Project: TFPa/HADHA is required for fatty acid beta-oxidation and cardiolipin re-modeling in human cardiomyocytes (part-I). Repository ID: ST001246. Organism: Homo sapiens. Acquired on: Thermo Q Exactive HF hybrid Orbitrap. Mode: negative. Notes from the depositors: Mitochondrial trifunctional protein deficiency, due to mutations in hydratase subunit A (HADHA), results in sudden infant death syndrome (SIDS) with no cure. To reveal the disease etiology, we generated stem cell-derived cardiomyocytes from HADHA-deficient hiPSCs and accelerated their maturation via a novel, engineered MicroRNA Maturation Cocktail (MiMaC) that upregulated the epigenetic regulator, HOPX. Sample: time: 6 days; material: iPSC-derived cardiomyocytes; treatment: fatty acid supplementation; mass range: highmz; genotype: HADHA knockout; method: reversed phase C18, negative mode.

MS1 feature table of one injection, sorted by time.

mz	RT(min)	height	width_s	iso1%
1497.8260	4.49	2.3e4	1	-
1449.0227	4.49	1.7e4	3	-
1708.0166	4.49	1.8e4	3	-
1451.0274	4.49	1.7e4	2	30
1487.0268	4.49	1.7e4	2	-
1225.7841	4.50	3.4e4	3	81
1632.0520	4.50	1.2e5	3	-
1512.0414	4.50	5.2e4	4	-
1520.0315	4.50	4.4e4	3	52
1604.0116	4.50	3.0e4	3	68
1621.0314	4.51	5.8e4	1	-
1531.0048	4.51	3.0e4	3	-
1539.0526	4.51	2.6e4	4	-
1737.0385	4.51	1.9e4	2	105
1745.0792	4.51	7.4e4	5	122
1629.0282	4.51	4.9e4	3	114
1252.7962	4.51	1.8e4	2	-
1860.2129	4.52	5.1e4	2	154
1771.2019	4.52	4.8e4	2	72
1885.2128	4.52	2.9e4	2	100
1882.1954	4.52	2.4e4	2	108
1712.0309	4.52	2.1e4	2	82
1767.0623	4.52	2.0e4	4	-
1769.0684	4.52	2.0e4	3	-
1522.0580	4.52	9.4e4	3	97
1743.0606	4.52	4.0e4	3	-
1692.0302	4.52	3.9e4	2	116
1834.1973	4.52	2.5e4	3	75
1621.0422	4.52	5.5e4	2	-
1718.0533	4.53	7.5e4	3	-
1557.0261	4.53	4.8e4	5	-
1539.1041	4.53	1.7e4	2	-
1479.9795	4.53	1.7e4	3	-
1668.0286	4.53	3.2e4	4	135
1645.1231	4.54	6.8e4	6	-
1810.1985	4.54	2.8e4	2	105
1529.0781	4.54	1.1e5	2	84
1548.0627	4.54	9.6e4	9	-
1564.0592	4.54	6.8e4	4	79
1606.1063	4.54	3.2e4	3	-
1709.1243	4.54	2.9e4	3	99
1864.2407	4.54	2.1e4	2	99
1690.0172	4.54	2.0e4	2	-
1251.7585	4.54	1.9e4	2	71
1679.0973	4.54	1.9e4	4	-
1731.1154	4.54	1.7e4	2	101
1577.0756	4.54	8.1e4	3	37
1582.1128	4.54	3.5e4	3	82
1681.0981	4.54	2.9e4	3	95
1603.0875	4.54	2.1e4	3	122
1708.1151	4.54	1.7e4	4	-
1596.0273	4.55	1.2e5	3	111
1692.1315	4.55	3.2e4	3	-
1653.1183	4.55	3.0e4	4	92
1690.1349	4.55	4.4e4	2	-
1670.1332	4.55	2.7e4	2	-
1646.1536	4.55	2.6e4	1	-
1494.0512	4.55	1.7e4	3	97
1680.0934	4.55	1.7e4	3	-
1704.1443	4.56	2.6e4	2	103
1602.0818	4.56	3.8e4	6	-
1583.0579	4.56	3.0e4	2	-
1693.1287	4.56	2.2e4	4	-
1579.0986	4.56	5.0e4	3	80
1666.0659	4.56	2.5e4	2	-
1707.1272	4.56	2.3e4	3	-
1550.0480	4.57	1.0e5	4	85
1518.0543	4.57	9.3e4	3	76
1601.0751	4.57	8.7e4	6	-
1227.7581	4.57	6.9e4	3	67
1524.0234	4.57	4.5e4	2	98
1628.0689	4.57	2.9e4	1	-
1629.0479	4.57	2.1e4	3	69
1583.0446	4.57	4.1e4	2	-
1573.0172	4.57	3.7e4	1	-
1287.7802	4.58	2.9e4	3	76
1633.0669	4.58	1.9e4	1	-
1277.8117	4.59	3.3e4	2	64
1466.0787	4.59	1.3e5	1	41
1558.1068	4.59	5.1e4	2	104
1521.1098	4.59	4.1e4	2	-
1398.0417	4.59	2.2e4	5	78
1439.0608	4.59	9.5e4	1	-
1538.0920	4.59	6.0e4	2	-
1628.1311	4.59	2.5e4	1	-
1511.6169	4.59	1.9e4	2	76
1669.1355	4.59	1.9e4	1	-
1485.0610	4.59	1.7e4	2	-
1463.0799	4.60	9.7e4	3	-
1564.1142	4.60	6.3e4	2	96
1500.1140	4.60	4.0e4	2	80
1486.6098	4.60	3.6e4	2	142
1597.1288	4.60	2.4e4	1	-
1470.1203	4.60	2.2e4	1	116
1889.4030	4.60	2.0e4	3	-
1875.3967	4.60	1.8e4	3	-
1319.0380	4.60	9.5e4	5	91
1837.8978	4.60	6.2e4	4	98
1838.3988	4.60	6.0e4	4	89
1497.1257	4.60	5.9e4	2	104
1600.1356	4.60	5.8e4	4	87
1523.1130	4.60	5.2e4	2	97
1486.1266	4.60	4.6e4	5	111
1864.9033	4.60	4.4e4	2	73
1615.1452	4.60	4.3e4	5	-
1852.9000	4.60	3.7e4	4	65
1865.4046	4.60	3.6e4	3	-
1415.0605	4.60	3.5e4	3	83
1386.9365	4.60	3.4e4	2	68
1550.1408	4.60	3.2e4	2	-
1867.4046	4.60	3.1e4	4	-
1574.1286	4.60	3.1e4	4	51
1847.9012	4.60	2.9e4	3	-
1374.0318	4.60	2.9e4	5	92
1498.6120	4.60	2.7e4	4	77
1883.9119	4.60	2.6e4	4	81
1870.9017	4.60	2.4e4	2	-
1882.4046	4.60	2.4e4	4	-
1891.4023	4.60	2.2e4	2	-
1567.1394	4.60	2.2e4	2	-
1400.0458	4.60	1.9e4	3	67
1496.1098	4.60	1.8e4	2	-
1549.1568	4.61	5.6e4	4	-
1433.6047	4.61	3.0e4	3	140
1877.9037	4.61	2.5e4	4	-
1862.4010	4.61	2.5e4	4	138
1846.4025	4.61	2.3e4	4	117
1811.4051	4.61	1.0e5	3	67
1852.4050	4.61	4.9e4	3	58
1333.0540	4.61	4.1e4	4	93
1826.9046	4.61	3.7e4	3	102
1833.4011	4.61	3.1e4	3	78
1435.1143	4.61	3.0e4	3	-
1406.1356	4.61	2.9e4	3	-
1859.4093	4.61	2.7e4	3	84
1449.6229	4.61	2.3e4	3	-
1881.9084	4.61	2.2e4	5	-
1885.4062	4.61	2.1e4	4	84
1580.1397	4.61	1.8e4	2	-
1824.4024	4.61	1.1e5	3	73
1471.6184	4.61	9.7e4	4	-
1824.8978	4.61	8.7e4	3	-
1822.9026	4.61	8.2e4	3	146
1850.9156	4.61	7.8e4	3	-
1511.1412	4.61	5.3e4	2	-
1535.1514	4.61	4.2e4	4	-
1832.9015	4.61	2.9e4	3	91
1847.4001	4.61	2.5e4	2	-
1873.9118	4.61	2.3e4	3	-
1485.6058	4.61	2.3e4	3	-
1814.8998	4.61	2.2e4	3	-
1397.0491	4.61	2.2e4	3	-
1892.4091	4.61	2.1e4	3	-
1457.1422	4.61	2.1e4	2	-
1890.4057	4.61	2.1e4	5	-
1792.3884	4.61	1.7e4	4	-
1855.4056	4.61	1.7e4	2	125
1458.1449	4.61	3.1e4	3	-
1858.9075	4.61	3.0e4	4	68
1868.4036	4.61	2.0e4	4	105
1466.6258	4.61	1.9e4	2	-
1820.9105	4.61	1.8e4	3	120
1875.8973	4.61	1.7e4	5	121
1458.6143	4.61	5.9e4	4	180
1877.4056	4.61	2.8e4	5	-
1856.4120	4.61	2.6e4	4	-
1452.6191	4.61	2.6e4	4	82
1811.9000	4.62	7.8e4	4	54
1494.1084	4.62	6.0e4	4	-
1404.1278	4.62	5.9e4	5	87
1449.1032	4.62	5.2e4	5	-
1841.9080	4.62	3.9e4	4	156
1828.4038	4.62	3.7e4	4	116
1866.4016	4.62	3.0e4	5	-
1884.4134	4.62	2.5e4	2	-
1867.9014	4.62	2.4e4	3	-
1623.1286	4.62	2.3e4	3	-
1808.4242	4.62	1.1e5	3	216
1815.4259	4.62	8.2e4	3	193
1434.6083	4.62	4.4e4	4	38
1864.3993	4.62	3.7e4	3	-
1457.6428	4.62	3.5e4	3	-
1464.3655	4.62	2.9e4	4	86
1869.9070	4.62	2.8e4	2	-
1889.9050	4.62	2.3e4	2	-
1390.1123	4.62	2.1e4	3	94
1854.9035	4.62	2.0e4	2	-
1851.4125	4.62	7.7e4	3	-
1835.4119	4.62	7.6e4	3	113
1849.4132	4.62	6.9e4	4	139
1825.8939	4.62	6.0e4	4	-
1851.9089	4.62	5.3e4	4	-
1801.4130	4.62	5.0e4	3	182
1822.4031	4.62	4.3e4	3	-
1856.9213	4.62	3.9e4	3	112
1857.4192	4.62	3.7e4	3	118
1425.6074	4.62	3.7e4	3	179
1872.9197	4.62	3.1e4	3	-
1463.9303	4.62	2.6e4	3	-
1464.6452	4.62	2.5e4	3	78
1595.1604	4.62	2.5e4	3	-
1874.8990	4.62	2.4e4	3	-
1861.9003	4.62	2.4e4	4	-
1913.9166	4.62	2.2e4	3	51
1891.9086	4.62	2.1e4	5	85
1888.4195	4.62	1.7e4	1	-
1879.9241	4.63	6.8e4	3	66
1785.4008	4.63	4.2e4	3	139
1878.4136	4.63	3.7e4	4	168
1508.1807	4.63	3.4e4	4	103
1848.4081	4.63	3.1e4	4	-
1876.9054	4.63	2.8e4	4	-
1871.4097	4.63	2.5e4	3	149
1874.4076	4.63	2.4e4	2	-
1814.4016	4.63	1.9e4	4	-
1483.1524	4.63	1.9e4	4	75
1776.8906	4.63	1.8e4	3	182
1599.1351	4.63	3.5e4	4	-
1427.1151	4.64	4.3e4	3	-
1873.4160	4.64	2.9e4	3	-
1878.9192	4.64	5.6e4	4	-
1427.6168	4.64	2.0e4	3	-
1444.1048	4.65	5.1e4	5	-
1848.9104	4.65	3.6e4	4	-
1482.1601	4.65	2.4e4	2	-
1891.4151	4.65	2.3e4	3	-
1531.0923	4.65	2.1e4	2	-
1913.4123	4.65	2.0e4	4	85
1882.9077	4.65	1.9e4	4	-
1335.0601	4.65	1.9e4	4	-
1388.9433	4.65	1.8e4	5	-
1890.9136	4.65	2.3e4	3	-
1847.3979	4.65	1.7e4	2	-
1623.1956	4.65	2.4e4	3	117
1240.7627	4.65	1.7e4	2	-
1616.1458	4.65	2.9e4	4	-
1614.1393	4.66	5.1e4	4	-
1585.1150	4.66	4.6e4	4	100
1495.0801	4.66	4.0e4	7	67
1269.8048	4.66	3.6e4	3	87
1387.9390	4.66	2.4e4	2	-
1445.1063	4.66	2.1e4	5	-
1643.1106	4.66	9.6e4	6	105
1451.6163	4.66	2.5e4	2	-
1466.0758	4.66	1.1e5	1	-
1497.1022	4.66	9.6e4	2	94
1460.6221	4.66	8.7e4	2	28
1295.8205	4.66	8.3e4	3	74
1776.1367	4.66	7.7e4	2	82
1662.1057	4.66	6.8e4	2	108
1474.1113	4.66	6.8e4	2	40
1548.0677	4.66	5.9e4	2	97
1511.0730	4.66	5.5e4	2	115
1530.1430	4.66	4.0e4	1	-
1567.1404	4.66	3.9e4	2	50
1658.1219	4.66	3.8e4	2	97
1612.1001	4.66	3.5e4	3	-
1684.1099	4.66	2.5e4	2	-
1690.1355	4.66	2.4e4	2	77
1632.1215	4.66	2.4e4	1	-
1531.1266	4.66	2.2e4	2	-
1461.1253	4.67	5.1e4	2	-
1669.1331	4.67	3.6e4	3	118
1535.0657	4.67	2.7e4	2	124
1637.1090	4.67	2.4e4	2	-
1239.7592	4.67	2.1e4	3	-
1798.1179	4.67	1.9e4	2	117
1688.1112	4.67	1.7e4	1	-
1751.1190	4.67	1.7e4	2	-
1362.0807	4.67	2.6e4	2	101
1587.0888	4.68	5.6e4	2	-
1613.0959	4.68	3.6e4	3	-
1748.1047	4.68	2.2e4	2	-
1693.1351	4.68	1.9e4	2	113
1272.7864	4.68	1.9e4	5	45
1559.0788	4.68	3.3e4	1	-
1683.1130	4.68	1.9e4	3	-
1723.0976	4.69	7.1e4	2	93
1614.0839	4.69	3.8e4	3	109
1685.1162	4.69	2.5e4	3	99
1745.0758	4.69	2.0e4	2	124
1695.0540	4.69	1.9e4	1	51
1631.0630	4.69	1.9e4	2	109
1605.0836	4.69	1.8e4	1	135
1600.0803	4.69	1.3e5	2	96
1616.0876	4.69	9.1e4	2	78
1592.0833	4.69	9.0e4	3	-
1624.0693	4.69	8.7e4	4	83
1588.0999	4.69	8.6e4	3	106
1576.0807	4.69	8.3e4	2	100
1675.1009	4.69	6.7e4	3	96
1608.0878	4.69	6.0e4	2	84
1640.0946	4.69	5.7e4	4	105
1493.0550	4.69	5.6e4	2	68
1670.0453	4.69	5.3e4	2	129
1453.1001	4.69	4.9e4	4	99
1574.0462	4.69	4.1e4	2	120
1727.1236	4.69	3.8e4	2	57
1584.0859	4.69	3.8e4	2	121
1556.0998	4.69	3.7e4	4	94
1500.0618	4.69	3.2e4	2	-
1598.0606	4.69	2.8e4	2	118
1548.0876	4.69	2.8e4	1	-
1582.0963	4.69	2.7e4	4	82
1554.0687	4.69	2.6e4	2	52
1271.7878	4.69	2.5e4	4	-
1646.0503	4.69	2.5e4	2	107
1480.0588	4.69	2.4e4	1	-
1638.1105	4.69	2.4e4	3	74
1496.0530	4.69	2.2e4	3	-
1527.0720	4.69	2.2e4	1	-
1697.0709	4.69	2.2e4	3	123
1696.1432	4.69	2.1e4	2	-
1289.7726	4.69	2.0e4	3	76
1661.1125	4.69	1.8e4	3	-
1665.0360	4.69	1.7e4	1	80
1688.0182	4.69	1.7e4	1	77
1571.1045	4.70	8.1e4	4	-
1523.0883	4.70	3.9e4	4	-
1444.0349	4.70	3.5e4	10	89
1524.0647	4.70	2.9e4	4	57
1450.0391	4.70	2.3e4	2	-
1365.0435	4.70	1.9e4	2	77
1492.0552	4.71	6.6e4	4	-
1539.0748	4.71	5.6e4	2	-
1532.0945	4.71	4.5e4	6	81
1549.0934	4.71	3.2e4	3	-
1599.0827	4.71	2.1e4	2	-
1466.0454	4.71	2.1e4	1	-
1468.0356	4.71	1.7e4	1	105
1497.0490	4.71	1.9e4	1	98
1529.1101	4.72	1.1e5	2	-
1547.1083	4.72	9.3e4	7	-
1446.0332	4.72	8.5e4	3	83
1373.9139	4.72	3.5e4	3	-
1534.1132	4.72	2.4e4	4	-
1575.1314	4.72	2.3e4	3	-
1692.1817	4.72	2.1e4	1	121
1892.3568	4.72	4.2e4	2	140
1738.7020	4.72	2.4e4	2	120
1930.3574	4.72	2.3e4	3	-
1826.8731	4.72	2.0e4	2	234
1479.1156	4.73	1.1e5	3	95
1913.2952	4.73	9.4e4	3	104
1565.0652	4.73	9.2e4	5	-
1552.0808	4.73	8.5e4	4	78
1474.6104	4.73	7.6e4	2	115
1530.1162	4.73	6.8e4	3	-
1487.1202	4.73	6.7e4	2	173
1540.5555	4.73	5.9e4	3	70
1436.0588	4.73	5.6e4	2	79
1469.1167	4.73	5.2e4	5	-
1939.3137	4.73	5.1e4	3	133
1506.0763	4.73	5.1e4	4	100
1852.3716	4.73	4.9e4	2	130
1374.4141	4.73	4.8e4	3	92
1500.6016	4.73	4.6e4	2	134
1852.8652	4.73	4.5e4	2	141
1617.0694	4.73	4.3e4	3	-
1505.0942	4.73	4.3e4	2	-
1555.1199	4.73	4.2e4	3	75
1387.4213	4.73	4.1e4	3	43
1891.8507	4.73	4.0e4	2	148
1916.8596	4.73	3.8e4	2	100
1917.3596	4.73	3.6e4	3	124
1387.9242	4.73	3.3e4	3	33
1418.0231	4.73	3.2e4	3	-
1907.3612	4.73	3.1e4	3	-
1338.9256	4.73	2.9e4	1	124
1512.6162	4.73	2.7e4	3	109
1903.3652	4.73	2.7e4	3	119
1726.6832	4.73	2.4e4	2	165
1751.7064	4.73	2.1e4	2	60
1844.3538	4.73	2.1e4	3	68
1872.3658	4.73	2.1e4	3	78
1900.3262	4.73	2.1e4	2	-
1928.3481	4.73	2.0e4	3	-
1928.8539	4.73	2.0e4	3	129
1430.0460	4.73	2.0e4	3	-
1942.8544	4.73	2.0e4	3	135
1901.8309	4.73	2.0e4	2	126
1877.8893	4.73	2.0e4	3	133
1907.8597	4.73	1.9e4	2	-
1919.8547	4.73	1.9e4	4	70
1850.8705	4.73	1.9e4	1	-
1877.3761	4.73	1.8e4	3	141
1385.9315	4.73	1.8e4	3	86
1615.0687	4.73	1.8e4	3	-
1537.5398	4.73	1.8e4	2	136
1461.6023	4.73	1.7e4	2	146
1528.6117	4.73	1.7e4	3	-
1933.3550	4.73	1.7e4	3	119
1846.8527	4.73	1.7e4	2	76
1451.0564	4.73	1.7e4	4	-
1426.0287	4.73	4.1e4	4	98
1351.9308	4.73	2.1e4	2	143
1863.3768	4.73	1.8e4	2	138
1895.8505	4.73	1.7e4	3	85
1891.3568	4.73	2.5e4	3	128
1525.6177	4.73	2.0e4	3	295
